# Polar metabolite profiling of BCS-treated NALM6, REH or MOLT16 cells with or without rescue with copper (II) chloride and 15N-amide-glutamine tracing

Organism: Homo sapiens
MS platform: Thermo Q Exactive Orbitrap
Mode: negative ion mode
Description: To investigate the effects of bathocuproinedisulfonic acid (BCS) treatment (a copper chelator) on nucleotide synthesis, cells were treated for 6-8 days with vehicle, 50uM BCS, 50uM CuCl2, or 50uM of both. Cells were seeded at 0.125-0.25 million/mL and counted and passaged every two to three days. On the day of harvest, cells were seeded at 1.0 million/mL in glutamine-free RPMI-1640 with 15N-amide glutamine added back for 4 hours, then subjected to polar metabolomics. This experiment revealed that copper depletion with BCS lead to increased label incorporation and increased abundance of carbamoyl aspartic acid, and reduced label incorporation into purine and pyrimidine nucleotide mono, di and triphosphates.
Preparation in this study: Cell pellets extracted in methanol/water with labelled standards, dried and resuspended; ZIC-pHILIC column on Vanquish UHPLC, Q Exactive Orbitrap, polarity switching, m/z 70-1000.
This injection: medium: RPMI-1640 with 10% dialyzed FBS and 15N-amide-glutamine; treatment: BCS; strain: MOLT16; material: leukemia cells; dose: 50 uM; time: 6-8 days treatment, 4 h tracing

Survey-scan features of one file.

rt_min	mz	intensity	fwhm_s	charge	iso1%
11.97	320.991	1.5e5	12	1	34
11.98	148.956	1.5e6	14	-	-
11.98	128.970	6.9e5	14	1	12
11.98	321.008	6.1e5	15	1	13
11.98	290.949	4.3e5	11	1	15
11.98	277.018	2.7e5	17	-	-
11.98	202.943	2.3e5	15	-	-
11.98	200.954	1.9e5	12	-	-
11.98	259.008	1.6e5	14	-	-
12.00	133.016	1.6e6	42	-	-
12.00	210.973	1.1e6	12	-	-
12.00	296.027	7.8e5	21	1	12
12.00	278.016	7.0e5	21	-	-
12.00	200.967	4.8e5	14	-	-
12.00	215.057	2.2e5	18	-	-
12.00	432.986	2.2e5	12	-	-
12.00	319.985	1.7e5	12	-	-
12.03	335.063	1.1e6	68	-	-
12.03	110.972	4.7e5	17	-	-
12.03	209.977	2.7e5	15	-	-
12.03	88.986	2.4e5	6	-	-
12.03	203.021	1.7e5	17	-	-
12.05	288.950	1.0e6	12	-	-
12.05	287.954	3.1e5	12	-	-
12.05	312.944	1.5e5	9	-	-
12.05	309.047	2.1e5	21	-	-
12.05	270.940	2.0e5	15	-	-
12.05	270.993	1.6e5	19	-	-
12.05	113.026	1.6e5	38	-	-
12.05	170.011	1.4e5	44	-	-
12.08	88.991	2.1e5	9	-	-
12.08	366.928	2.1e5	14	1	19
12.08	261.073	1.6e5	11	-	-
12.08	269.015	1.6e5	33	-	-
12.08	303.037	1.4e5	23	-	-
12.10	128.001	1.1e6	21	1	5
12.10	265.021	4.2e5	3	-	-
12.10	594.927	3.4e5	11	1	30
12.13	112.990	1.7e5	12	-	-
12.13	328.980	1.4e5	11	-	-
12.15	116.985	9.3e5	23	-	-
12.15	124.000	8.8e5	94	-	-
12.15	118.944	2.7e5	15	-	-
12.15	272.042	2.1e5	14	-	-
12.17	235.011	7.4e5	13	-	-
12.18	96.960	1.7e6	15	-	-
12.18	251.963	1.3e6	17	2	22
12.18	390.983	7.1e5	27	1	14
12.18	402.996	5.1e5	17	-	-
12.18	392.905	2.7e5	18	1	22
12.18	320.063	2.2e5	20	-	-
12.18	389.986	1.9e5	24	-	-
12.18	111.022	1.8e5	29	-	-
12.18	216.910	1.5e5	11	-	-
12.20	442.018	4.3e5	16	-	-
12.20	391.034	2.3e5	29	-	-
12.20	78.959	1.9e5	11	-	-
12.23	252.961	2.1e5	13	-	-
12.23	174.042	2.1e5	15	-	-
12.23	484.966	1.9e5	15	1	19
12.25	231.016	3.2e5	15	-	-
12.25	186.006	5.0e5	18	-	-
12.25	142.016	3.0e5	21	-	-
12.27	318.047	2.3e5	18	-	-
12.27	316.032	1.9e5	14	-	-
12.27	526.913	1.4e5	15	-	-
12.28	365.037	3.4e5	15	1	13
12.28	177.006	1.9e5	21	-	-
12.28	415.957	1.4e5	17	-	-
12.33	198.005	1.7e6	48	1	8
12.33	216.016	1.4e6	15	1	7
12.33	124.018	9.1e5	14	-	-
12.33	123.011	6.1e5	15	-	-
12.33	125.026	5.2e5	15	-	-
12.33	244.047	3.9e5	12	-	-
12.33	339.993	2.2e5	17	1	37
12.36	168.992	1.8e5	21	-	-
12.36	112.990	1.6e5	6	-	-
12.36	351.058	1.4e5	39	-	-
12.37	360.972	2.8e5	18	-	-
12.37	604.072	2.0e5	14	-	-
12.38	78.959	1.5e5	6	-	-
12.38	72.993	1.4e5	15	-	-
12.40	310.989	7.3e5	14	-	-
12.41	388.967	3.6e5	16	1	16
12.41	192.025	2.1e5	23	-	-
12.41	309.993	1.8e5	15	-	-
12.43	111.011	1.3e6	64	1	6
12.43	87.009	7.4e5	14	-	-
12.45	426.071	2.9e5	23	1	14
12.46	108.005	1.8e5	32	-	-
12.48	251.970	2.4e5	15	-	-
12.48	402.012	1.8e5	18	-	-
12.51	106.997	7.0e5	30	-	-
12.51	449.059	2.1e5	15	1	20
12.51	201.042	1.8e5	15	-	-
12.51	277.057	1.4e5	27	-	-
12.53	481.979	1.5e6	17	1	23
12.53	251.471	7.7e5	18	-	-
12.53	503.947	5.8e5	17	1	41
